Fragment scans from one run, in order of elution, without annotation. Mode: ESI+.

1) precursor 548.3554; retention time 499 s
548.3531	999

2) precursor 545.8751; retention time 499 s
133.0866	999

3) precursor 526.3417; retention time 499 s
133.0878	82
526.3423	999

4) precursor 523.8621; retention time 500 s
377.2162	999

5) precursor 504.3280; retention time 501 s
89.0611	40
177.1103	37
504.3288	999

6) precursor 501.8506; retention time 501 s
144.0758	999

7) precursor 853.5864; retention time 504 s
853.5857	999

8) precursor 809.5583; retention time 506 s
184.0740	48
809.5593	999

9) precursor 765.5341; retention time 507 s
765.5327	999

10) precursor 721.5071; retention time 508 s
184.0717	21
721.5084	999

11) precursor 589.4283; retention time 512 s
587.5479	266
589.4279	999

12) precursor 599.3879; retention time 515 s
333.2025	41
365.1024	63
599.3865	999

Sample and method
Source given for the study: food metagenome
MS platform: maXis
Run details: method: C18 reversed-phase UHPLC, maXis Impact, positive mode; extract: ethanol; material: yogurt
Project: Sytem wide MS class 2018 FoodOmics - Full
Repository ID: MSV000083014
